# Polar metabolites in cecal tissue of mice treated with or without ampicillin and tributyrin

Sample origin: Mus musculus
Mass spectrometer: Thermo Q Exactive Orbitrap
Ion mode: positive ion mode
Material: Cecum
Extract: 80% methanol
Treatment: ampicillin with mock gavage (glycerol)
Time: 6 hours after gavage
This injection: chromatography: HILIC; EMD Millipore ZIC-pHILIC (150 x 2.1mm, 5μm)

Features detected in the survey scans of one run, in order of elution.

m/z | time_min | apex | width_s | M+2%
189.123 | 12.54 | 2.3e5 | 16 | -
216.098 | 12.54 | 2.0e5 | 12 | -
95.060 | 12.54 | 1.2e5 | 74 | -
197.089 | 12.54 | 1.0e5 | 16 | -
172.072 | 12.54 | 9.5e4 | 14 | -
160.901 | 12.54 | 8.0e4 | 41 | -
129.102 | 12.54 | 4.9e4 | 37 | -
467.250 | 12.54 | 3.0e5 | 14 | 4
276.196 | 12.57 | 3.1e5 | 20 | -
61.040 | 12.57 | 3.1e5 | 33 | -
173.092 | 12.57 | 2.7e5 | 20 | -
144.927 | 12.57 | 1.6e5 | 37 | -
92.070 | 12.57 | 7.1e4 | 21 | -
176.092 | 12.57 | 6.2e4 | 27 | -
338.342 | 12.57 | 5.6e4 | 29 | -
105.068 | 12.57 | 4.5e4 | 20 | -
188.092 | 12.60 | 2.6e5 | 14 | -
202.107 | 12.60 | 6.9e4 | 16 | -
139.087 | 12.60 | 4.5e4 | 64 | -
265.112 | 12.60 | 4.5e4 | 64 | -
252.144 | 12.63 | 1.7e5 | 18 | -
81.045 | 12.63 | 1.3e5 | 18 | -
84.055 | 12.63 | 7.3e4 | 37 | -
342.202 | 12.63 | 4.6e4 | 18 | -
146.980 | 12.67 | 3.7e5 | 33 | -
155.010 | 12.67 | 8.2e4 | 14 | -
378.133 | 12.70 | 3.4e5 | 14 | -
112.087 | 12.70 | 1.4e5 | 25 | -
100.039 | 12.70 | 1.4e5 | 27 | -
236.149 | 12.70 | 7.7e4 | 35 | -
90.976 | 12.70 | 7.3e4 | 45 | -
233.107 | 12.70 | 6.6e4 | 18 | -
277.095 | 12.70 | 5.1e4 | 20 | -
278.211 | 12.70 | 5.1e4 | 29 | -
109.101 | 12.70 | 5.1e4 | 31 | -
216.066 | 12.73 | 5.9e4 | 18 | -
161.128 | 12.73 | 5.8e4 | 37 | -
209.069 | 12.73 | 5.7e4 | 21 | -
400.115 | 12.73 | 5.3e4 | 12 | -
345.188 | 12.73 | 4.8e4 | 18 | -
88.050 | 12.73 | 4.5e4 | 27 | -
538.175 | 12.74 | 1.5e5 | 14 | -
263.074 | 12.77 | 3.0e5 | 18 | -
147.076 | 12.77 | 2.8e5 | 29 | -
206.102 | 12.77 | 1.8e5 | 16 | -
279.047 | 12.77 | 1.5e5 | 20 | -
114.055 | 12.77 | 1.3e5 | 25 | -
220.118 | 12.77 | 1.2e5 | 14 | -
321.058 | 12.77 | 1.2e5 | 20 | -
228.196 | 12.77 | 9.4e4 | 31 | -
240.142 | 12.77 | 8.9e4 | 27 | -
203.139 | 12.77 | 8.8e4 | 14 | -
232.040 | 12.77 | 7.6e4 | 27 | -
298.097 | 12.77 | 6.3e4 | 27 | -
554.149 | 12.77 | 9.0e4 | 16 | 8
114.091 | 12.80 | 4.3e5 | 33 | -
244.129 | 12.80 | 3.0e5 | 14 | -
163.133 | 12.80 | 2.5e5 | 39 | -
229.118 | 12.80 | 2.1e5 | 21 | -
138.600 | 12.80 | 7.4e4 | 8 | -
315.158 | 12.80 | 7.3e4 | 20 | -
180.086 | 12.80 | 7.2e4 | 20 | -
158.154 | 12.80 | 6.9e4 | 35 | -
142.086 | 12.80 | 6.8e4 | 31 | -
156.077 | 12.80 | 5.7e4 | 25 | -
275.160 | 12.80 | 5.2e4 | 12 | -
171.102 | 12.80 | 5.2e4 | 18 | -
203.052 | 12.80 | 4.9e4 | 10 | -
406.132 | 12.80 | 4.9e4 | 20 | -
300.129 | 12.80 | 4.6e4 | 14 | -
239.139 | 12.83 | 5.9e5 | 35 | -
172.133 | 12.83 | 3.7e5 | 39 | -
74.071 | 12.83 | 3.4e5 | 19 | -
148.097 | 12.83 | 2.5e5 | 53 | -
120.065 | 12.83 | 2.4e5 | 31 | -
111.055 | 12.83 | 1.1e5 | 37 | -
162.076 | 12.83 | 9.4e4 | 23 | -
218.102 | 12.83 | 8.6e4 | 12 | -
89.071 | 12.83 | 7.8e4 | 31 | -
159.076 | 12.83 | 7.7e4 | 10 | -
444.141 | 12.84 | 1.2e5 | 12 | -
487.280 | 12.84 | 8.4e4 | 12 | -
194.084 | 12.86 | 5.8e5 | 72 | -
100.075 | 12.86 | 4.1e5 | 54 | -
268.104 | 12.86 | 3.1e5 | 109 | -
247.140 | 12.86 | 2.8e5 | 14 | -
385.128 | 12.86 | 1.8e5 | 12 | -
203.102 | 12.86 | 1.6e5 | 10 | -
404.148 | 12.86 | 1.3e5 | 10 | -
241.155 | 12.86 | 1.3e5 | 31 | -
113.034 | 12.86 | 1.3e5 | 12 | -
158.117 | 12.86 | 8.5e4 | 39 | -
155.107 | 12.86 | 8.2e4 | 31 | -
126.055 | 12.86 | 6.5e4 | 53 | -
460.116 | 12.87 | 5.8e4 | 12 | -
135.101 | 12.90 | 3.1e5 | 110 | -
422.159 | 12.90 | 1.8e5 | 10 | -
358.107 | 12.90 | 1.7e5 | 12 | -
376.117 | 12.90 | 1.6e5 | 10 | -
326.085 | 12.90 | 8.0e4 | 8 | -
80.049 | 12.90 | 7.2e4 | 8 | -
507.154 | 12.90 | 3.8e5 | 9 | 11
474.163 | 12.90 | 9.8e4 | 13 | -
701.244 | 12.90 | 9.3e4 | 9 | -
283.110 | 12.93 | 4.9e5 | 15 | -
166.053 | 12.93 | 4.4e5 | 13 | -
361.087 | 12.93 | 3.8e5 | 15 | -
336.087 | 12.93 | 2.6e5 | 10 | -
469.198 | 12.93 | 5.3e5 | 11 | 4
446.159 | 12.93 | 1.1e5 | 13 | -
440.061 | 12.93 | 8.1e4 | 13 | -
641.168 | 12.93 | 5.4e4 | 9 | -
486.221 | 12.93 | 4.8e4 | 9 | -
86.096 | 12.96 | 5.3e5 | 15 | -
125.000 | 12.96 | 4.8e5 | 17 | -
58.065 | 12.96 | 3.3e5 | 15 | -
184.073 | 12.96 | 1.7e5 | 10 | -
748.282 | 12.96 | 3.6e5 | 11 | 9
537.697 | 12.96 | 1.2e5 | 9 | -
764.257 | 12.96 | 9.0e4 | 11 | -
545.181 | 12.96 | 8.7e4 | 9 | -
840.290 | 12.96 | 8.5e4 | 9 | 13
583.188 | 12.96 | 8.0e4 | 9 | 19
619.186 | 12.96 | 6.5e4 | 9 | -
631.741 | 12.96 | 6.2e4 | 11 | -
627.173 | 12.96 | 6.1e4 | 15 | -
451.187 | 12.96 | 5.2e4 | 13 | -
269.095 | 12.99 | 2.4e5 | 8 | -
523.199 | 12.99 | 5.5e5 | 13 | 3
810.271 | 12.99 | 5.4e5 | 9 | 12
665.746 | 12.99 | 2.6e5 | 7 | -
783.299 | 12.99 | 1.5e5 | 7 | -
522.202 | 12.99 | 1.4e5 | 13 | -
673.733 | 12.99 | 1.2e5 | 9 | -
802.284 | 12.99 | 1.2e5 | 7 | -
534.186 | 12.99 | 1.0e5 | 11 | -
593.190 | 12.99 | 8.6e4 | 11 | -
662.738 | 12.99 | 7.3e4 | 9 | -
794.798 | 12.99 | 5.6e4 | 7 | -
802.787 | 12.99 | 5.0e4 | 7 | -
539.171 | 12.99 | 4.7e4 | 15 | -
343.164 | 13.02 | 4.7e5 | 9 | -
58.064 | 13.02 | 2.2e5 | 15 | -
487.198 | 13.03 | 4.8e5 | 15 | 4
772.315 | 13.03 | 3.8e5 | 9 | -
684.238 | 13.03 | 1.9e5 | 11 | 10
493.153 | 13.03 | 1.8e5 | 15 | -
766.284 | 13.03 | 1.2e5 | 13 | -
525.155 | 13.03 | 9.4e4 | 21 | -
600.267 | 13.03 | 8.7e4 | 11 | -
622.249 | 13.03 | 8.7e4 | 19 | -
602.728 | 13.03 | 6.2e4 | 9 | -
782.256 | 13.03 | 5.4e4 | 13 | -
610.715 | 13.03 | 4.7e4 | 9 | -
463.181 | 13.06 | 2.1e5 | 11 | -
744.301 | 13.06 | 6.4e4 | 11 | -
815.307 | 13.06 | 4.6e4 | 9 | -
542.233 | 13.09 | 4.8e5 | 15 | 4
786.164 | 13.09 | 3.2e5 | 15 | 9
777.351 | 13.09 | 2.8e5 | 11 | -
558.205 | 13.09 | 1.1e5 | 13 | 10
799.332 | 13.09 | 1.1e5 | 11 | -
618.268 | 13.09 | 7.4e4 | 13 | -
673.301 | 13.12 | 2.2e5 | 13 | 4
509.181 | 13.12 | 1.3e5 | 23 | -
782.387 | 13.12 | 1.0e5 | 9 | 7
689.274 | 13.12 | 9.1e4 | 13 | 11
449.118 | 13.12 | 4.5e4 | 19 | -
115.050 | 13.14 | 5.9e5 | 23 | -
390.183 | 13.14 | 5.7e5 | 15 | -
249.156 | 13.14 | 5.3e5 | 13 | -
804.369 | 13.15 | 1.0e5 | 11 | -
264.143 | 13.18 | 4.8e5 | 13 | -
809.406 | 13.18 | 1.4e5 | 11 | 7
656.355 | 13.18 | 1.2e5 | 11 | -
825.379 | 13.18 | 1.2e5 | 11 | 13
787.424 | 13.18 | 7.8e4 | 11 | -
754.373 | 13.18 | 7.7e4 | 11 | 12
694.310 | 13.18 | 7.7e4 | 11 | -
678.337 | 13.21 | 1.7e5 | 11 | 4
547.254 | 13.21 | 9.1e4 | 11 | 23
547.268 | 13.21 | 8.9e4 | 13 | -
563.241 | 13.21 | 5.6e4 | 13 | -
285.128 | 13.24 | 5.0e5 | 13 | -
588.110 | 13.25 | 1.8e5 | 15 | 5
496.216 | 13.25 | 6.8e4 | 13 | -
361.165 | 13.30 | 5.0e5 | 23 | -
343.164 | 13.34 | 5.8e5 | 17 | -
57.045 | 13.34 | 4.9e5 | 8 | -
268.051 | 13.37 | 4.8e5 | 10 | -
252.078 | 13.37 | 2.2e5 | 8 | -
164.029 | 13.40 | 2.7e5 | 12 | -
87.055 | 13.40 | 1.8e5 | 6 | -
471.191 | 13.41 | 9.6e4 | 15 | 4
234.077 | 13.43 | 5.7e5 | 13 | -
191.103 | 13.43 | 2.5e5 | 10 | -
124.073 | 13.43 | 2.4e5 | 12 | -
247.129 | 13.43 | 1.9e5 | 8 | -
381.079 | 13.43 | 1.9e5 | 10 | -
198.087 | 13.43 | 1.6e5 | 10 | -
241.129 | 13.43 | 1.5e5 | 10 | -
64.016 | 13.43 | 1.2e5 | 8 | -
135.084 | 13.43 | 1.2e5 | 8 | -
155.107 | 13.43 | 1.0e5 | 46 | -
576.194 | 13.44 | 6.0e4 | 10 | -
91.052 | 13.46 | 3.1e5 | 12 | -
365.105 | 13.46 | 2.6e5 | 10 | -
160.076 | 13.46 | 1.7e5 | 15 | -
58.065 | 13.46 | 1.2e5 | 8 | -
161.092 | 13.46 | 1.2e5 | 13 | -
202.082 | 13.46 | 1.2e5 | 8 | -
170.081 | 13.46 | 8.8e4 | 12 | -
90.027 | 13.46 | 7.7e4 | 10 | -
93.059 | 13.46 | 6.1e4 | 8 | -
538.175 | 13.47 | 7.3e4 | 15 | 8
78.067 | 13.50 | 5.4e5 | 15 | -
144.982 | 13.50 | 3.2e5 | 15 | -
395.095 | 13.50 | 2.7e5 | 13 | -
253.121 | 13.50 | 1.3e5 | 8 | -
177.102 | 13.50 | 1.2e5 | 13 | -
147.113 | 13.50 | 1.1e5 | 29 | -
121.062 | 13.50 | 1.1e5 | 15 | -
167.013 | 13.50 | 9.2e4 | 29 | -
278.222 | 13.50 | 5.7e4 | 13 | -
590.209 | 13.50 | 1.1e5 | 15 | -
88.112 | 13.53 | 5.3e5 | 191 | -
132.102 | 13.53 | 4.2e5 | 238 | -
83.060 | 13.53 | 4.0e5 | 63 | -
105.074 | 13.53 | 3.8e5 | 17 | -
140.034 | 13.53 | 3.8e5 | 25 | -
229.118 | 13.53 | 3.3e5 | 29 | -
194.033 | 13.53 | 3.1e5 | 19 | -
122.081 | 13.53 | 1.9e5 | 29 | -
244.191 | 13.53 | 1.3e5 | 38 | -
143.081 | 13.53 | 1.3e5 | 21 | -
240.142 | 13.53 | 1.2e5 | 31 | -
127.086 | 13.53 | 1.1e5 | 31 | -
328.186 | 13.53 | 9.8e4 | 12 | -
114.055 | 13.53 | 8.6e4 | 35 | -
177.088 | 13.53 | 8.5e4 | 8 | -
188.092 | 13.53 | 8.5e4 | 12 | -
171.149 | 13.53 | 8.2e4 | 31 | -
158.154 | 13.53 | 8.1e4 | 31 | -
83.085 | 13.53 | 7.8e4 | 8 | -
142.086 | 13.53 | 5.9e4 | 29 | -
112.076 | 13.53 | 4.8e4 | 25 | -
137.071 | 13.53 | 4.7e4 | 25 | -
126.066 | 13.53 | 4.6e4 | 12 | -
446.187 | 13.53 | 1.2e5 | 15 | -
476.198 | 13.53 | 7.8e4 | 13 | -
176.092 | 13.56 | 2.2e5 | 13 | -
187.070 | 13.56 | 2.2e5 | 23 | -
111.074 | 13.56 | 1.8e5 | 27 | -
160.108 | 13.56 | 1.7e5 | 15 | -
180.086 | 13.56 | 1.5e5 | 23 | -
195.087 | 13.56 | 1.3e5 | 15 | -
203.044 | 13.56 | 1.1e5 | 17 | -
84.055 | 13.56 | 1.0e5 | 44 | -
154.100 | 13.56 | 8.8e4 | 12 | -
174.112 | 13.56 | 7.8e4 | 31 | -
285.013 | 13.56 | 7.2e4 | 15 | -
202.228 | 13.56 | 6.5e4 | 27 | -
291.022 | 13.56 | 6.1e4 | 14 | -
147.089 | 13.56 | 6.0e4 | 14 | -
113.034 | 13.56 | 4.6e4 | 29 | -
735.253 | 13.57 | 8.7e4 | 12 | 8
344.090 | 13.59 | 7.4e4 | 21 | -
173.021 | 13.59 | 7.1e4 | 8 | -
164.091 | 13.62 | 2.6e5 | 25 | -
132.066 | 13.62 | 2.5e5 | 17 | -
269.039 | 13.62 | 2.2e5 | 17 | -
81.044 | 13.62 | 1.0e5 | 21 | -
158.084 | 13.62 | 6.3e4 | 25 | -
213.094 | 13.62 | 6.2e4 | 23 | -
158.081 | 13.66 | 2.2e5 | 31 | -
100.039 | 13.66 | 8.6e4 | 33 | -
103.050 | 13.66 | 6.1e4 | 19 | -
200.040 | 13.66 | 5.9e4 | 17 | -
235.092 | 13.66 | 5.4e4 | 13 | -
129.138 | 13.66 | 5.1e4 | 15 | -
115.050 | 13.66 | 4.8e4 | 17 | -
193.133 | 13.66 | 4.5e4 | 12 | -
157.074 | 13.69 | 5.2e5 | 27 | -
82.052 | 13.69 | 1.3e5 | 29 | -
361.172 | 13.69 | 1.1e5 | 14 | -
199.083 | 13.69 | 1.1e5 | 12 | -
230.186 | 13.69 | 1.0e5 | 19 | -
101.115 | 13.69 | 8.2e4 | 29 | -
286.151 | 13.69 | 7.9e4 | 15 | -
323.127 | 13.69 | 6.6e4 | 12 | -
124.100 | 13.69 | 6.1e4 | 12 | -
81.033 | 13.69 | 4.9e4 | 15 | -
173.136 | 13.69 | 4.9e4 | 15 | -
112.087 | 13.72 | 6.2e5 | 67 | -
174.076 | 13.72 | 5.3e5 | 15 | -
114.091 | 13.72 | 4.3e5 | 96 | -
162.076 | 13.72 | 3.2e5 | 13 | -
304.150 | 13.72 | 2.5e5 | 17 | -
92.016 | 13.72 | 2.0e5 | 17 | -
100.050 | 13.72 | 8.0e4 | 29 | -
367.164 | 13.72 | 7.9e4 | 23 | -
224.113 | 13.72 | 7.9e4 | 36 | -
139.050 | 13.72 | 7.0e4 | 27 | -
236.113 | 13.72 | 6.9e4 | 21 | -
101.107 | 13.72 | 6.0e4 | 33 | -
366.064 | 13.72 | 5.9e4 | 12 | -
185.056 | 13.72 | 5.9e4 | 13 | -
216.014 | 13.72 | 4.8e4 | 10 | -
259.092 | 13.75 | 2.1e5 | 12 | -
102.091 | 13.75 | 2.1e5 | 172 | -
241.154 | 13.75 | 1.3e5 | 37 | -
184.073 | 13.75 | 1.3e5 | 27 | -
192.087 | 13.75 | 1.2e5 | 19 | -
228.196 | 13.75 | 1.0e5 | 33 | -
226.180 | 13.75 | 9.0e4 | 23 | -
346.161 | 13.75 | 8.6e4 | 12 | -
214.099 | 13.75 | 8.5e4 | 35 | -
338.341 | 13.75 | 8.5e4 | 29 | -
206.102 | 13.75 | 8.1e4 | 17 | -
256.165 | 13.75 | 8.0e4 | 23 | -
80.948 | 13.75 | 7.2e4 | 12 | -
96.922 | 13.75 | 6.4e4 | 10 | -
348.129 | 13.75 | 6.4e4 | 13 | -
88.060 | 13.75 | 5.7e4 | 23 | -
127.050 | 13.75 | 5.6e4 | 13 | -
228.098 | 13.75 | 5.5e4 | 19 | -
139.087 | 13.75 | 5.3e4 | 14 | -
168.096 | 13.75 | 5.2e4 | 33 | -
124.059 | 13.75 | 4.5e4 | 21 | -
365.105 | 13.78 | 3.0e5 | 12 | -
266.160 | 13.78 | 2.3e5 | 36 | -
95.060 | 13.78 | 2.2e5 | 42 | -
381.079 | 13.78 | 1.6e5 | 13 | -
89.071 | 13.78 | 1.6e5 | 31 | -
328.114 | 13.78 | 1.1e5 | 15 | -
117.066 | 13.78 | 9.5e4 | 17 | -
89.079 | 13.78 | 9.4e4 | 37 | -
169.036 | 13.78 | 8.7e4 | 10 | -
298.097 | 13.78 | 7.5e4 | 31 | -
200.067 | 13.78 | 6.3e4 | 21 | -
144.065 | 13.78 | 5.2e4 | 25 | -
107.070 | 13.78 | 4.7e4 | 23 | -
232.082 | 13.78 | 4.7e4 | 13 | -
204.087 | 13.82 | 3.4e5 | 15 | -
282.118 | 13.82 | 2.2e5 | 15 | -
296.116 | 13.82 | 1.3e5 | 27 | -
170.117 | 13.82 | 1.3e5 | 40 | -
244.118 | 13.82 | 1.0e5 | 15 | -
234.108 | 13.82 | 6.8e4 | 8 | -
264.108 | 13.82 | 6.6e4 | 12 | -
76.039 | 13.82 | 5.3e4 | 23 | -
216.159 | 13.82 | 5.0e4 | 25 | -
245.113 | 13.82 | 5.0e4 | 10 | -
116.143 | 13.82 | 4.5e4 | 8 | -
238.092 | 13.85 | 1.6e5 | 13 | -
111.055 | 13.85 | 1.6e5 | 40 | -
360.150 | 13.85 | 1.4e5 | 19 | -
277.199 | 13.85 | 9.6e4 | 33 | -
185.960 | 13.85 | 9.0e4 | 8 | -
118.122 | 13.85 | 8.9e4 | 35 | -
172.097 | 13.85 | 7.6e4 | 29 | -
278.211 | 13.85 | 5.9e4 | 21 | -
98.071 | 13.85 | 5.2e4 | 27 | -
145.049 | 13.85 | 5.0e4 | 10 | -
128.070 | 13.88 | 2.2e5 | 31 | -
386.165 | 13.88 | 1.9e5 | 15 | -
163.978 | 13.88 | 1.4e5 | 10 | -
315.158 | 13.88 | 1.0e5 | 11 | -
358.106 | 13.88 | 7.8e4 | 23 | -
103.061 | 13.88 | 6.3e4 | 10 | -
367.150 | 13.88 | 6.1e4 | 10 | -
127.039 | 13.88 | 5.8e4 | 13 | -
175.108 | 13.88 | 5.7e4 | 10 | -
398.033 | 13.88 | 5.4e4 | 8 | -
265.092 | 13.88 | 5.2e4 | 10 | -
289.049 | 13.88 | 4.9e4 | 10 | -
229.129 | 13.88 | 4.6e4 | 10 | -
795.060 | 13.89 | 8.2e4 | 8 | -
811.033 | 13.89 | 5.8e4 | 6 | -
300.129 | 13.91 | 1.7e5 | 13 | -
206.654 | 13.91 | 1.3e5 | 13 | -
161.092 | 13.91 | 1.2e5 | 17 | -
246.079 | 13.91 | 7.3e4 | 17 | -
267.127 | 13.91 | 7.0e4 | 12 | -
68.049 | 13.91 | 6.9e4 | 11 | -
157.097 | 13.91 | 5.0e4 | 29 | -
139.086 | 13.91 | 5.0e4 | 8 | -
773.077 | 13.92 | 5.3e5 | 10 | 31
523.049 | 13.92 | 2.3e5 | 11 | 17
539.022 | 13.92 | 1.1e5 | 10 | 24
446.187 | 13.92 | 1.0e5 | 17 | -
789.050 | 13.92 | 6.1e4 | 10 | 30
108.011 | 13.94 | 2.7e5 | 8 | -
264.119 | 13.94 | 1.1e5 | 13 | -
81.033 | 13.94 | 4.6e4 | 8 | -
478.140 | 13.95 | 5.6e4 | 17 | -
206.152 | 13.98 | 5.2e5 | 23 | -
190.118 | 13.98 | 3.7e5 | 15 | -
69.033 | 13.98 | 2.7e5 | 13 | -
361.183 | 13.98 | 1.5e5 | 15 | -
